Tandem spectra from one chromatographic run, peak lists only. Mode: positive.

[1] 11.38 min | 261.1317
m/z:136.085; rel:9 | m/z:150.093; rel:11 | m/z:161.101; rel:9 | m/z:175.109; rel:10 | m/z:192.871; rel:11 | m/z:201.111; rel:8 | m/z:217.883; rel:9 | m/z:261.132; rel:100

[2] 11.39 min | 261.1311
m/z:137.062; rel:14 | m/z:162.100; rel:15 | m/z:178.129; rel:11 | m/z:186.044; rel:12 | m/z:194.016; rel:12 | m/z:218.218; rel:9 | m/z:230.869; rel:12 | m/z:261.133; rel:100

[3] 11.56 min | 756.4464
m/z:158.963; rel:10 | m/z:226.954; rel:15 | m/z:237.115; rel:14 | m/z:243.940; rel:11 | m/z:265.978; rel:16 | m/z:317.208; rel:13 | m/z:361.276; rel:10 | m/z:406.202; rel:35 | m/z:418.978; rel:15 | m/z:425.054; rel:15 | m/z:446.094; rel:10 | m/z:453.016; rel:15 | m/z:459.302; rel:12 | m/z:522.980; rel:11 | m/z:618.387; rel:12 | m/z:688.447; rel:100 | m/z:689.455; rel:41 | m/z:690.458; rel:21

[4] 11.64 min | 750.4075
m/z:175.034; rel:15 | m/z:218.911; rel:10 | m/z:297.059; rel:10 | m/z:308.904; rel:12 | m/z:353.027; rel:14 | m/z:406.192; rel:9 | m/z:432.139; rel:9 | m/z:480.950; rel:10 | m/z:523.382; rel:13 | m/z:659.218; rel:10 | m/z:669.995; rel:14 | m/z:695.360; rel:11 | m/z:709.379; rel:100 | m/z:710.379; rel:78 | m/z:711.372; rel:65 | m/z:712.358; rel:12 | m/z:714.231; rel:11 | m/z:747.446; rel:13

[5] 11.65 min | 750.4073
m/z:107.966; rel:9 | m/z:208.918; rel:9 | m/z:217.115; rel:8 | m/z:226.960; rel:8 | m/z:226.987; rel:8 | m/z:277.014; rel:8 | m/z:296.256; rel:8 | m/z:359.222; rel:7 | m/z:377.059; rel:9 | m/z:453.013; rel:9 | m/z:461.073; rel:9 | m/z:545.037; rel:11 | m/z:546.984; rel:12 | m/z:614.998; rel:9 | m/z:709.377; rel:100 | m/z:710.381; rel:64 | m/z:711.364; rel:35 | m/z:712.400; rel:14

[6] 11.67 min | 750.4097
m/z:226.953; rel:6 | m/z:239.101; rel:6 | m/z:241.112; rel:8 | m/z:242.847; rel:6 | m/z:261.990; rel:7 | m/z:304.991; rel:6 | m/z:408.955; rel:7 | m/z:424.125; rel:7 | m/z:463.242; rel:7 | m/z:689.805; rel:9 | m/z:693.345; rel:6 | m/z:694.346; rel:7 | m/z:709.383; rel:100 | m/z:709.984; rel:6 | m/z:710.269; rel:7 | m/z:710.381; rel:38 | m/z:711.392; rel:35 | m/z:712.389; rel:11

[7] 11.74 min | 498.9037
m/z:107.975; rel:16 | m/z:158.971; rel:21 | m/z:186.999; rel:9 | m/z:200.964; rel:15 | m/z:226.950; rel:100 | m/z:226.979; rel:11 | m/z:227.185; rel:13 | m/z:295.061; rel:10 | m/z:346.054; rel:12 | m/z:360.996; rel:10 | m/z:404.911; rel:10 | m/z:406.994; rel:13 | m/z:429.289; rel:9 | m/z:432.996; rel:11 | m/z:436.981; rel:10 | m/z:450.962; rel:10 | m/z:456.986; rel:10 | m/z:497.385; rel:15

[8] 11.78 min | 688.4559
m/z:115.964; rel:7 | m/z:129.980; rel:7 | m/z:192.077; rel:6 | m/z:269.861; rel:7 | m/z:307.051; rel:6 | m/z:323.155; rel:7 | m/z:393.044; rel:6 | m/z:397.181; rel:5 | m/z:406.197; rel:100 | m/z:407.210; rel:11 | m/z:408.180; rel:7 | m/z:408.205; rel:11 | m/z:409.190; rel:8 | m/z:552.911; rel:6 | m/z:621.458; rel:7 | m/z:685.438; rel:12 | m/z:686.786; rel:8 | m/z:688.457; rel:32

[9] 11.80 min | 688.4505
m/z:176.064; rel:5 | m/z:177.110; rel:6 | m/z:204.991; rel:5 | m/z:205.036; rel:6 | m/z:218.915; rel:6 | m/z:237.221; rel:5 | m/z:282.952; rel:7 | m/z:290.962; rel:6 | m/z:347.961; rel:7 | m/z:355.084; rel:6 | m/z:355.127; rel:5 | m/z:358.947; rel:5 | m/z:406.085; rel:4 | m/z:406.201; rel:100 | m/z:407.206; rel:18 | m/z:686.439; rel:9 | m/z:686.494; rel:8 | m/z:688.451; rel:37

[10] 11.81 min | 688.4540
m/z:106.987; rel:9 | m/z:158.969; rel:7 | m/z:182.971; rel:7 | m/z:190.927; rel:8 | m/z:204.983; rel:8 | m/z:209.124; rel:9 | m/z:265.958; rel:8 | m/z:280.923; rel:7 | m/z:332.006; rel:7 | m/z:351.980; rel:9 | m/z:406.199; rel:100 | m/z:407.212; rel:18 | m/z:409.203; rel:7 | m/z:432.198; rel:9 | m/z:467.205; rel:8 | m/z:553.974; rel:8 | m/z:621.402; rel:8 | m/z:688.457; rel:44

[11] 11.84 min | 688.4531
m/z:226.950; rel:10 | m/z:299.144; rel:5 | m/z:338.025; rel:6 | m/z:358.998; rel:6 | m/z:384.212; rel:6 | m/z:406.205; rel:100 | m/z:407.029; rel:7 | m/z:407.203; rel:8 | m/z:408.209; rel:15 | m/z:413.000; rel:6 | m/z:436.967; rel:9 | m/z:439.035; rel:7 | m/z:606.238; rel:7 | m/z:629.466; rel:6 | m/z:649.976; rel:9 | m/z:685.440; rel:7 | m/z:686.431; rel:9 | m/z:688.459; rel:52

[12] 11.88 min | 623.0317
m/z:191.959; rel:12 | m/z:228.952; rel:13 | m/z:248.983; rel:11 | m/z:267.949; rel:12 | m/z:311.943; rel:14 | m/z:321.192; rel:13 | m/z:333.934; rel:12 | m/z:351.961; rel:12 | m/z:393.972; rel:28 | m/z:413.970; rel:12 | m/z:476.999; rel:33 | m/z:477.991; rel:39 | m/z:540.006; rel:23 | m/z:541.010; rel:15 | m/z:558.023; rel:15 | m/z:620.423; rel:12 | m/z:621.354; rel:12 | m/z:623.039; rel:100

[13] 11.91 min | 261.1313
m/z:121.066; rel:10 | m/z:133.058; rel:12 | m/z:145.103; rel:12 | m/z:164.108; rel:4 | m/z:190.113; rel:12 | m/z:202.134; rel:11 | m/z:213.897; rel:8 | m/z:217.122; rel:15 | m/z:217.909; rel:10 | m/z:219.185; rel:11 | m/z:261.132; rel:100

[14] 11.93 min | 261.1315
m/z:117.948; rel:14 | m/z:154.978; rel:10 | m/z:165.067; rel:20 | m/z:177.117; rel:15 | m/z:204.176; rel:15 | m/z:217.113; rel:12 | m/z:227.214; rel:8 | m/z:235.224; rel:12 | m/z:244.169; rel:11 | m/z:259.102; rel:11 | m/z:261.134; rel:100

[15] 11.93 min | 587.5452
m/z:201.058; rel:11 | m/z:250.112; rel:20 | m/z:272.015; rel:21 | m/z:292.901; rel:18 | m/z:305.981; rel:16 | m/z:312.974; rel:14 | m/z:316.972; rel:14 | m/z:318.987; rel:11 | m/z:319.055; rel:16 | m/z:319.183; rel:17 | m/z:320.015; rel:10 | m/z:369.095; rel:12 | m/z:384.965; rel:15 | m/z:454.961; rel:13 | m/z:497.880; rel:11 | m/z:548.982; rel:13 | m/z:585.547; rel:15 | m/z:587.544; rel:100

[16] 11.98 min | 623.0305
m/z:115.088; rel:23 | m/z:126.995; rel:17 | m/z:158.969; rel:18 | m/z:169.012; rel:17 | m/z:204.981; rel:18 | m/z:252.054; rel:29 | m/z:288.940; rel:22 | m/z:290.930; rel:37 | m/z:385.217; rel:19 | m/z:415.982; rel:16 | m/z:453.173; rel:19 | m/z:477.989; rel:54 | m/z:539.954; rel:18 | m/z:540.005; rel:73 | m/z:541.031; rel:19 | m/z:558.021; rel:47 | m/z:603.034; rel:21 | m/z:623.032; rel:100

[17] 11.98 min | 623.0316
m/z:105.985; rel:12 | m/z:118.957; rel:12 | m/z:290.928; rel:16 | m/z:311.295; rel:12 | m/z:374.021; rel:13 | m/z:391.970; rel:14 | m/z:413.979; rel:27 | m/z:417.949; rel:13 | m/z:455.988; rel:13 | m/z:458.998; rel:12 | m/z:533.188; rel:12 | m/z:540.003; rel:58 | m/z:541.018; rel:14 | m/z:556.223; rel:12 | m/z:558.018; rel:23 | m/z:621.422; rel:24 | m/z:621.474; rel:13 | m/z:623.038; rel:100

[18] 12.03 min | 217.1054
m/z:133.076; rel:67 | m/z:136.087; rel:73 | m/z:142.076; rel:44 | m/z:160.087; rel:96 | m/z:161.093; rel:34 | m/z:203.118; rel:100

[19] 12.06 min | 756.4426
m/z:190.901; rel:15 | m/z:198.024; rel:14 | m/z:206.049; rel:11 | m/z:252.866; rel:15 | m/z:254.047; rel:16 | m/z:315.213; rel:15 | m/z:317.923; rel:11 | m/z:333.042; rel:17 | m/z:353.999; rel:9 | m/z:386.882; rel:9 | m/z:406.200; rel:62 | m/z:450.983; rel:12 | m/z:490.373; rel:11 | m/z:688.462; rel:100 | m/z:689.373; rel:10 | m/z:689.445; rel:73 | m/z:752.527; rel:10 | m/z:754.211; rel:9

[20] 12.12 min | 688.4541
m/z:126.018; rel:4 | m/z:406.139; rel:6 | m/z:406.200; rel:100 | m/z:407.210; rel:24 | m/z:408.194; rel:7 | m/z:408.220; rel:5 | m/z:425.231; rel:5 | m/z:432.226; rel:7 | m/z:433.218; rel:5 | m/z:434.232; rel:5 | m/z:436.206; rel:5 | m/z:563.338; rel:5 | m/z:685.438; rel:4 | m/z:686.436; rel:4 | m/z:688.459; rel:92

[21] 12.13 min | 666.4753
m/z:136.064; rel:7 | m/z:148.005; rel:100 | m/z:148.048; rel:6 | m/z:149.999; rel:6 | m/z:173.079; rel:10 | m/z:384.220; rel:54 | m/z:385.192; rel:7 | m/z:385.231; rel:23 | m/z:386.219; rel:9 | m/z:402.232; rel:6 | m/z:406.197; rel:9 | m/z:407.199; rel:18 | m/z:408.197; rel:16 | m/z:412.240; rel:6 | m/z:540.027; rel:5 | m/z:542.498; rel:5 | m/z:663.440; rel:13 | m/z:666.481; rel:6

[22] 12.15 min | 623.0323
m/z:125.984; rel:6 | m/z:247.929; rel:7 | m/z:254.929; rel:7 | m/z:289.939; rel:14 | m/z:351.966; rel:7 | m/z:353.957; rel:7 | m/z:393.968; rel:26 | m/z:413.979; rel:15 | m/z:415.979; rel:10 | m/z:455.996; rel:13 | m/z:457.973; rel:9 | m/z:475.991; rel:24 | m/z:477.985; rel:19 | m/z:540.000; rel:100 | m/z:541.005; rel:15 | m/z:558.015; rel:38 | m/z:621.424; rel:17 | m/z:623.037; rel:81

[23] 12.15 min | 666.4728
m/z:147.983; rel:5 | m/z:148.004; rel:100 | m/z:149.009; rel:4 | m/z:384.217; rel:67 | m/z:385.221; rel:14 | m/z:402.230; rel:4 | m/z:407.203; rel:8 | m/z:663.438; rel:7 | m/z:664.456; rel:6

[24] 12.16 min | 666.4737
m/z:148.004; rel:97 | m/z:384.219; rel:100 | m/z:385.224; rel:11 | m/z:386.213; rel:5 | m/z:406.199; rel:7 | m/z:407.210; rel:4 | m/z:541.458; rel:7 | m/z:622.030; rel:5 | m/z:663.435; rel:6 | m/z:666.466; rel:4

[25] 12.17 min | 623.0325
m/z:267.948; rel:6 | m/z:274.931; rel:6 | m/z:291.944; rel:8 | m/z:331.951; rel:11 | m/z:351.963; rel:9 | m/z:352.945; rel:6 | m/z:393.973; rel:21 | m/z:395.966; rel:7 | m/z:413.980; rel:18 | m/z:415.973; rel:12 | m/z:455.985; rel:22 | m/z:457.977; rel:6 | m/z:475.994; rel:18 | m/z:477.992; rel:42 | m/z:540.009; rel:100 | m/z:541.007; rel:15 | m/z:558.019; rel:33 | m/z:623.031; rel:73

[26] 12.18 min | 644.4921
m/z:97.063; rel:15 | m/z:108.011; rel:23 | m/z:126.023; rel:100 | m/z:135.116; rel:24 | m/z:140.058; rel:17 | m/z:140.911; rel:16 | m/z:148.008; rel:22 | m/z:148.984; rel:14 | m/z:164.017; rel:14 | m/z:237.222; rel:23 | m/z:262.269; rel:14 | m/z:266.002; rel:15 | m/z:280.259; rel:15 | m/z:315.910; rel:16 | m/z:362.236; rel:50 | m/z:386.225; rel:20 | m/z:500.475; rel:18 | m/z:518.483; rel:20

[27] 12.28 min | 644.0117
m/z:126.026; rel:38 | m/z:138.018; rel:14 | m/z:216.931; rel:14 | m/z:242.854; rel:17 | m/z:262.254; rel:19 | m/z:263.264; rel:26 | m/z:304.896; rel:13 | m/z:307.003; rel:14 | m/z:311.997; rel:14 | m/z:362.231; rel:26 | m/z:384.216; rel:16 | m/z:457.840; rel:14 | m/z:500.478; rel:58 | m/z:518.494; rel:31 | m/z:519.430; rel:19 | m/z:519.510; rel:14 | m/z:520.500; rel:17 | m/z:644.003; rel:100

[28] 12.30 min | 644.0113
m/z:95.083; rel:19 | m/z:97.067; rel:13 | m/z:107.968; rel:12 | m/z:110.019; rel:16 | m/z:119.077; rel:15 | m/z:126.020; rel:100 | m/z:135.114; rel:13 | m/z:262.252; rel:12 | m/z:334.321; rel:17 | m/z:402.736; rel:14 | m/z:414.978; rel:12 | m/z:427.273; rel:14 | m/z:449.249; rel:11 | m/z:458.888; rel:11 | m/z:500.486; rel:30 | m/z:502.512; rel:13 | m/z:517.281; rel:15 | m/z:518.484; rel:18

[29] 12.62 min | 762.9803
m/z:126.000; rel:9 | m/z:228.042; rel:9 | m/z:248.949; rel:9 | m/z:318.810; rel:9 | m/z:333.951; rel:12 | m/z:540.008; rel:21 | m/z:602.019; rel:32 | m/z:622.016; rel:9 | m/z:677.958; rel:100 | m/z:678.960; rel:17 | m/z:695.977; rel:53 | m/z:696.033; rel:11 | m/z:701.964; rel:10 | m/z:709.043; rel:17 | m/z:721.954; rel:54 | m/z:722.980; rel:10 | m/z:739.955; rel:43 | m/z:740.974; rel:15

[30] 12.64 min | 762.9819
m/z:132.005; rel:12 | m/z:170.929; rel:12 | m/z:230.899; rel:14 | m/z:425.886; rel:9 | m/z:540.009; rel:12 | m/z:542.017; rel:10 | m/z:569.921; rel:10 | m/z:582.007; rel:9 | m/z:602.015; rel:34 | m/z:603.068; rel:9 | m/z:677.877; rel:16 | m/z:677.961; rel:100 | m/z:678.966; rel:39 | m/z:693.977; rel:25 | m/z:695.975; rel:41 | m/z:705.991; rel:29 | m/z:721.949; rel:74 | m/z:739.970; rel:22

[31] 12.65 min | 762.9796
m/z:194.947; rel:15 | m/z:230.897; rel:16 | m/z:455.991; rel:17 | m/z:552.634; rel:12 | m/z:564.692; rel:12 | m/z:602.028; rel:50 | m/z:616.107; rel:12 | m/z:635.954; rel:12 | m/z:649.952; rel:16 | m/z:675.970; rel:31 | m/z:677.972; rel:66 | m/z:695.979; rel:78 | m/z:696.991; rel:23 | m/z:706.005; rel:20 | m/z:721.959; rel:100 | m/z:722.950; rel:12 | m/z:724.208; rel:13 | m/z:739.966; rel:53

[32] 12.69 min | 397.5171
m/z:113.963; rel:53 | m/z:115.959; rel:87 | m/z:131.971; rel:18 | m/z:133.968; rel:100 | m/z:186.922; rel:18 | m/z:247.930; rel:18 | m/z:248.906; rel:21 | m/z:277.963; rel:20 | m/z:295.979; rel:19 | m/z:311.944; rel:33 | m/z:315.982; rel:16 | m/z:318.801; rel:18 | m/z:318.979; rel:20 | m/z:331.951; rel:27 | m/z:353.949; rel:17 | m/z:355.189; rel:21 | m/z:357.982; rel:18 | m/z:393.969; rel:15

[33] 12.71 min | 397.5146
m/z:113.964; rel:10 | m/z:115.960; rel:100 | m/z:133.971; rel:26 | m/z:151.981; rel:19 | m/z:152.981; rel:8 | m/z:167.976; rel:10 | m/z:269.940; rel:8 | m/z:277.966; rel:10 | m/z:285.948; rel:8 | m/z:293.970; rel:8 | m/z:298.975; rel:23 | m/z:309.987; rel:11 | m/z:316.979; rel:24 | m/z:330.982; rel:9 | m/z:332.879; rel:9 | m/z:347.979; rel:11 | m/z:373.961; rel:20 | m/z:395.974; rel:12

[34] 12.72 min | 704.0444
m/z:162.895; rel:10 | m/z:266.908; rel:10 | m/z:300.914; rel:12 | m/z:353.855; rel:12 | m/z:427.763; rel:13 | m/z:447.870; rel:9 | m/z:520.356; rel:11 | m/z:540.009; rel:22 | m/z:561.837; rel:9 | m/z:570.611; rel:9 | m/z:602.031; rel:13 | m/z:614.365; rel:15 | m/z:622.016; rel:19 | m/z:642.011; rel:17 | m/z:643.949; rel:9 | m/z:644.012; rel:100 | m/z:644.118; rel:10 | m/z:645.013; rel:14

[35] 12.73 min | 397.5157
m/z:115.959; rel:100 | m/z:133.970; rel:57 | m/z:143.000; rel:8 | m/z:151.979; rel:11 | m/z:256.967; rel:9 | m/z:278.838; rel:11 | m/z:286.970; rel:14 | m/z:296.976; rel:19 | m/z:298.974; rel:17 | m/z:307.982; rel:10 | m/z:317.975; rel:13 | m/z:326.987; rel:11 | m/z:328.979; rel:17 | m/z:329.969; rel:11 | m/z:336.984; rel:18 | m/z:373.963; rel:16 | m/z:393.962; rel:16 | m/z:395.960; rel:10

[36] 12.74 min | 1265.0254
m/z:266.906; rel:5 | m/z:476.951; rel:5 | m/z:494.820; rel:4 | m/z:545.758; rel:4 | m/z:596.429; rel:5 | m/z:599.617; rel:6 | m/z:612.774; rel:5 | m/z:616.576; rel:5 | m/z:622.029; rel:13 | m/z:644.007; rel:100 | m/z:645.037; rel:20 | m/z:706.992; rel:4 | m/z:769.057; rel:5 | m/z:851.874; rel:4 | m/z:962.401; rel:4

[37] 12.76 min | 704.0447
m/z:167.947; rel:9 | m/z:174.897; rel:9 | m/z:214.913; rel:9 | m/z:230.896; rel:13 | m/z:282.881; rel:11 | m/z:341.864; rel:14 | m/z:343.852; rel:11 | m/z:358.859; rel:10 | m/z:360.221; rel:11 | m/z:451.043; rel:12 | m/z:497.806; rel:9 | m/z:519.924; rel:11 | m/z:582.001; rel:10 | m/z:584.308; rel:11 | m/z:602.006; rel:12 | m/z:622.028; rel:18 | m/z:644.008; rel:100 | m/z:645.016; rel:13

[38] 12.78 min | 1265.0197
m/z:324.902; rel:4 | m/z:467.935; rel:6 | m/z:520.711; rel:6 | m/z:622.036; rel:26 | m/z:623.043; rel:9 | m/z:644.012; rel:100 | m/z:645.020; rel:16 | m/z:653.506; rel:5 | m/z:670.006; rel:4 | m/z:705.973; rel:9 | m/z:742.926; rel:8 | m/z:743.793; rel:5 | m/z:820.464; rel:4 | m/z:821.619; rel:5 | m/z:865.858; rel:5 | m/z:908.904; rel:5 | m/z:968.326; rel:6 | m/z:1018.832; rel:4

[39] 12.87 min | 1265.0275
m/z:238.923; rel:11 | m/z:498.742; rel:7 | m/z:562.130; rel:12 | m/z:622.031; rel:20 | m/z:623.009; rel:6 | m/z:631.590; rel:7 | m/z:644.009; rel:100 | m/z:645.004; rel:20 | m/z:645.992; rel:7 | m/z:646.072; rel:7 | m/z:647.147; rel:6 | m/z:745.984; rel:9 | m/z:766.093; rel:9 | m/z:884.656; rel:8 | m/z:889.411; rel:8 | m/z:964.781; rel:8 | m/z:967.021; rel:6 | m/z:1020.957; rel:6

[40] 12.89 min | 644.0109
m/z:197.025; rel:13 | m/z:209.951; rel:17 | m/z:278.893; rel:8 | m/z:330.908; rel:12 | m/z:331.955; rel:10 | m/z:342.789; rel:9 | m/z:444.154; rel:8 | m/z:466.773; rel:11 | m/z:497.924; rel:9 | m/z:499.820; rel:11 | m/z:520.599; rel:9 | m/z:557.892; rel:10 | m/z:602.025; rel:17 | m/z:614.843; rel:14 | m/z:619.988; rel:9 | m/z:622.032; rel:23 | m/z:640.008; rel:9 | m/z:644.004; rel:100

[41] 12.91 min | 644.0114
m/z:206.972; rel:10 | m/z:299.031; rel:16 | m/z:313.791; rel:12 | m/z:346.982; rel:19 | m/z:372.828; rel:14 | m/z:373.966; rel:12 | m/z:389.043; rel:13 | m/z:393.967; rel:15 | m/z:455.995; rel:13 | m/z:494.685; rel:20 | m/z:503.761; rel:11 | m/z:537.971; rel:13 | m/z:559.935; rel:12 | m/z:582.980; rel:11 | m/z:602.028; rel:52 | m/z:603.026; rel:16 | m/z:619.949; rel:16 | m/z:644.013; rel:100

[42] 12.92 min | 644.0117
m/z:168.005; rel:14 | m/z:169.001; rel:11 | m/z:277.806; rel:11 | m/z:293.957; rel:11 | m/z:328.995; rel:15 | m/z:380.683; rel:10 | m/z:395.052; rel:10 | m/z:422.280; rel:10 | m/z:434.731; rel:11 | m/z:456.042; rel:10 | m/z:468.755; rel:10 | m/z:495.823; rel:9 | m/z:548.734; rel:9 | m/z:582.019; rel:16 | m/z:602.021; rel:25 | m/z:603.021; rel:17 | m/z:641.948; rel:12 | m/z:644.012; rel:100

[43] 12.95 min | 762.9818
m/z:289.949; rel:16 | m/z:393.987; rel:19 | m/z:455.975; rel:16 | m/z:458.007; rel:13 | m/z:479.900; rel:14 | m/z:496.977; rel:14 | m/z:602.020; rel:23 | m/z:675.947; rel:13 | m/z:677.964; rel:100 | m/z:678.140; rel:19 | m/z:678.954; rel:17 | m/z:682.651; rel:17 | m/z:695.972; rel:31 | m/z:701.961; rel:12 | m/z:719.946; rel:13 | m/z:721.869; rel:20 | m/z:721.954; rel:59 | m/z:739.956; rel:37

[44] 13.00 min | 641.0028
m/z:254.006; rel:19 | m/z:434.840; rel:19 | m/z:455.986; rel:33 | m/z:462.710; rel:22 | m/z:466.792; rel:18 | m/z:491.787; rel:15 | m/z:518.004; rel:18 | m/z:533.818; rel:17 | m/z:563.169; rel:12 | m/z:582.008; rel:18 | m/z:601.947; rel:11 | m/z:602.032; rel:100 | m/z:603.005; rel:12 | m/z:625.643; rel:14 | m/z:635.103; rel:13 | m/z:640.996; rel:30

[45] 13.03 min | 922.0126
m/z:164.029; rel:12 | m/z:164.915; rel:11 | m/z:216.920; rel:15 | m/z:262.895; rel:9 | m/z:322.826; rel:12 | m/z:341.892; rel:12 | m/z:523.389; rel:14 | m/z:527.725; rel:15 | m/z:537.703; rel:12 | m/z:580.647; rel:10 | m/z:584.330; rel:16 | m/z:619.620; rel:14 | m/z:642.738; rel:12 | m/z:711.923; rel:9 | m/z:731.946; rel:13 | m/z:740.556; rel:11 | m/z:774.015; rel:9 | m/z:922.015; rel:100

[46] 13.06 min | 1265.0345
m/z:191.104; rel:9 | m/z:436.687; rel:7 | m/z:469.825; rel:6 | m/z:474.780; rel:5 | m/z:549.792; rel:6 | m/z:581.564; rel:6 | m/z:582.653; rel:6 | m/z:600.252; rel:9 | m/z:602.765; rel:13 | m/z:622.050; rel:8 | m/z:644.015; rel:100 | m/z:644.125; rel:6 | m/z:644.919; rel:12 | m/z:645.016; rel:13 | m/z:645.984; rel:9 | m/z:753.997; rel:10 | m/z:887.018; rel:11 | m/z:898.603; rel:6

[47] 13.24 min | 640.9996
m/z:267.928; rel:57 | m/z:331.952; rel:60 | m/z:417.841; rel:18 | m/z:471.862; rel:27 | m/z:496.806; rel:26 | m/z:501.016; rel:62 | m/z:508.979; rel:23 | m/z:518.014; rel:38 | m/z:538.022; rel:35 | m/z:552.777; rel:31 | m/z:562.012; rel:33 | m/z:573.670; rel:56 | m/z:575.976; rel:42 | m/z:582.026; rel:18 | m/z:602.024; rel:100 | m/z:603.013; rel:50 | m/z:619.919; rel:31 | m/z:619.983; rel:27

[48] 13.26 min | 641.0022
m/z:202.958; rel:28 | m/z:290.926; rel:23 | m/z:310.993; rel:29 | m/z:327.228; rel:27 | m/z:477.161; rel:27 | m/z:478.973; rel:32 | m/z:490.788; rel:27 | m/z:490.876; rel:24 | m/z:516.840; rel:33 | m/z:521.006; rel:27 | m/z:538.141; rel:34 | m/z:540.018; rel:24 | m/z:548.834; rel:31 | m/z:552.209; rel:35 | m/z:562.021; rel:28 | m/z:602.026; rel:100 | m/z:603.029; rel:35 | m/z:630.990; rel:26

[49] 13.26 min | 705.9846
m/z:308.934; rel:13 | m/z:373.793; rel:13 | m/z:427.711; rel:8 | m/z:520.016; rel:9 | m/z:538.026; rel:17 | m/z:562.029; rel:7 | m/z:562.839; rel:11 | m/z:602.029; rel:10 | m/z:619.983; rel:8 | m/z:622.029; rel:17 | m/z:635.102; rel:10 | m/z:644.010; rel:100 | m/z:644.633; rel:8 | m/z:648.541; rel:11 | m/z:657.997; rel:10 | m/z:685.916; rel:10 | m/z:686.962; rel:7 | m/z:705.980; rel:42

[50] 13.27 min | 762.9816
m/z:140.070; rel:12 | m/z:268.986; rel:13 | m/z:278.896; rel:12 | m/z:351.949; rel:13 | m/z:539.997; rel:28 | m/z:541.010; rel:12 | m/z:544.064; rel:12 | m/z:565.022; rel:14 | m/z:602.042; rel:34 | m/z:612.028; rel:13 | m/z:622.041; rel:13 | m/z:645.592; rel:16 | m/z:677.970; rel:100 | m/z:695.976; rel:79 | m/z:721.949; rel:60 | m/z:722.968; rel:14 | m/z:739.953; rel:37 | m/z:740.967; rel:14

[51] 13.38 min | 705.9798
m/z:97.026; rel:9 | m/z:134.016; rel:14 | m/z:206.929; rel:11 | m/z:258.120; rel:7 | m/z:455.988; rel:6 | m/z:470.698; rel:7 | m/z:495.934; rel:9 | m/z:534.207; rel:11 | m/z:601.988; rel:9 | m/z:603.028; rel:6 | m/z:603.149; rel:8 | m/z:622.026; rel:17 | m/z:643.892; rel:7 | m/z:644.011; rel:100 | m/z:657.973; rel:9 | m/z:685.991; rel:7 | m/z:694.666; rel:8 | m/z:705.972; rel:19

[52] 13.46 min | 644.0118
m/z:266.934; rel:9 | m/z:324.982; rel:5 | m/z:328.987; rel:11 | m/z:417.971; rel:5 | m/z:421.106; rel:8 | m/z:456.736; rel:4 | m/z:456.978; rel:8 | m/z:478.001; rel:8 | m/z:518.015; rel:8 | m/z:538.021; rel:10 | m/z:540.073; rel:10 | m/z:541.983; rel:17 | m/z:562.003; rel:10 | m/z:582.015; rel:19 | m/z:583.027; rel:12 | m/z:602.047; rel:14 | m/z:622.027; rel:10 | m/z:644.015; rel:100

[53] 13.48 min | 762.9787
m/z:158.049; rel:19 | m/z:188.003; rel:17 | m/z:362.892; rel:24 | m/z:395.867; rel:16 | m/z:396.940; rel:16 | m/z:502.010; rel:16 | m/z:540.011; rel:36 | m/z:601.333; rel:17 | m/z:602.017; rel:99 | m/z:609.948; rel:19 | m/z:677.964; rel:100 | m/z:678.968; rel:22 | m/z:693.962; rel:29 | m/z:695.970; rel:74 | m/z:705.969; rel:18 | m/z:711.970; rel:18 | m/z:721.947; rel:74 | m/z:739.939; rel:22

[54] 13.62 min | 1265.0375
m/z:181.093; rel:8 | m/z:216.921; rel:12 | m/z:247.100; rel:20 | m/z:454.663; rel:5 | m/z:522.742; rel:8 | m/z:642.023; rel:5 | m/z:644.008; rel:100 | m/z:644.975; rel:6 | m/z:645.034; rel:8 | m/z:720.666; rel:10 | m/z:1063.464; rel:6 | m/z:1084.046; rel:12 | m/z:1123.853; rel:9 | m/z:1197.475; rel:7

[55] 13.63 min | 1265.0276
m/z:544.610; rel:8 | m/z:561.711; rel:11 | m/z:589.808; rel:12 | m/z:644.010; rel:100 | m/z:644.215; rel:5 | m/z:645.001; rel:16 | m/z:645.069; rel:7 | m/z:827.843; rel:7 | m/z:835.899; rel:4 | m/z:934.529; rel:5 | m/z:950.430; rel:8 | m/z:1103.935; rel:6 | m/z:1120.156; rel:5 | m/z:1123.783; rel:6 | m/z:1126.371; rel:7 | m/z:1144.820; rel:9 | m/z:1156.231; rel:8 | m/z:1159.908; rel:10

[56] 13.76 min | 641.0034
m/z:351.889; rel:14 | m/z:455.999; rel:18 | m/z:480.975; rel:15 | m/z:489.063; rel:12 | m/z:489.810; rel:22 | m/z:517.953; rel:18 | m/z:518.004; rel:46 | m/z:525.172; rel:23 | m/z:541.010; rel:20 | m/z:541.762; rel:11 | m/z:561.990; rel:15 | m/z:562.014; rel:19 | m/z:582.018; rel:11 | m/z:602.021; rel:100 | m/z:603.024; rel:26 | m/z:619.977; rel:12 | m/z:622.021; rel:13 | m/z:638.950; rel:12

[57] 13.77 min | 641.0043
m/z:248.984; rel:33 | m/z:288.934; rel:21 | m/z:300.987; rel:33 | m/z:331.217; rel:43 | m/z:387.874; rel:36 | m/z:414.851; rel:24 | m/z:457.740; rel:26 | m/z:457.996; rel:22 | m/z:473.961; rel:23 | m/z:476.986; rel:21 | m/z:477.981; rel:20 | m/z:491.132; rel:24 | m/z:578.089; rel:34 | m/z:582.009; rel:28 | m/z:599.974; rel:23 | m/z:602.020; rel:100 | m/z:627.693; rel:31 | m/z:641.003; rel:23

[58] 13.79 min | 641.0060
m/z:107.963; rel:22 | m/z:440.847; rel:18 | m/z:455.973; rel:26 | m/z:470.797; rel:16 | m/z:472.797; rel:18 | m/z:479.986; rel:18 | m/z:517.993; rel:23 | m/z:519.996; rel:18 | m/z:540.000; rel:16 | m/z:540.992; rel:22 | m/z:569.352; rel:19 | m/z:582.006; rel:27 | m/z:583.047; rel:23 | m/z:601.797; rel:20 | m/z:602.027; rel:100 | m/z:604.029; rel:39 | m/z:622.041; rel:23 | m/z:640.998; rel:56

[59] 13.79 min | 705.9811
m/z:371.918; rel:11 | m/z:387.773; rel:22 | m/z:459.827; rel:12 | m/z:502.687; rel:19 | m/z:520.000; rel:10 | m/z:524.973; rel:14 | m/z:549.672; rel:10 | m/z:582.022; rel:10 | m/z:582.174; rel:15 | m/z:583.025; rel:18 | m/z:601.971; rel:10 | m/z:602.021; rel:58 | m/z:622.009; rel:16 | m/z:643.953; rel:11 | m/z:644.011; rel:100 | m/z:645.013; rel:12 | m/z:677.616; rel:12 | m/z:705.980; rel:58

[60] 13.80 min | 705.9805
m/z:434.842; rel:12 | m/z:434.993; rel:15 | m/z:454.951; rel:12 | m/z:455.974; rel:14 | m/z:522.901; rel:12 | m/z:562.010; rel:15 | m/z:582.010; rel:22 | m/z:602.021; rel:65 | m/z:603.009; rel:24 | m/z:622.023; rel:17 | m/z:638.007; rel:12 | m/z:643.915; rel:11 | m/z:644.012; rel:88 | m/z:644.068; rel:21 | m/z:644.962; rel:13 | m/z:645.021; rel:14 | m/z:655.957; rel:13 | m/z:705.981; rel:100

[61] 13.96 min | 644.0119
m/z:137.008; rel:8 | m/z:270.971; rel:10 | m/z:271.124; rel:10 | m/z:291.913; rel:8 | m/z:298.774; rel:8 | m/z:426.843; rel:7 | m/z:426.885; rel:10 | m/z:473.925; rel:10 | m/z:494.085; rel:10 | m/z:518.036; rel:9 | m/z:540.970; rel:8 | m/z:545.190; rel:7 | m/z:549.788; rel:7 | m/z:562.018; rel:7 | m/z:602.023; rel:29 | m/z:603.020; rel:9 | m/z:617.982; rel:8 | m/z:644.007; rel:100

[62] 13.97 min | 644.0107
m/z:248.982; rel:16 | m/z:265.944; rel:10 | m/z:308.843; rel:17 | m/z:450.766; rel:12 | m/z:455.994; rel:10 | m/z:471.834; rel:15 | m/z:500.941; rel:13 | m/z:518.017; rel:18 | m/z:520.120; rel:10 | m/z:538.038; rel:7 | m/z:542.003; rel:8 | m/z:582.043; rel:14 | m/z:599.951; rel:12 | m/z:602.031; rel:26 | m/z:619.963; rel:15 | m/z:640.002; rel:9 | m/z:641.520; rel:11 | m/z:644.011; rel:100

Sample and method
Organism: Oculina patagonica
Instrument: maXis
Treatment: vibrio coculture in membrane
Method: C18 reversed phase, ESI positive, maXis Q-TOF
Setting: 20 °C
Material: coral tissue
Project: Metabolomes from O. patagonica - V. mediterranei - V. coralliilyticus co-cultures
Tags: Coral, vibrio, Coral bleaching
MassIVE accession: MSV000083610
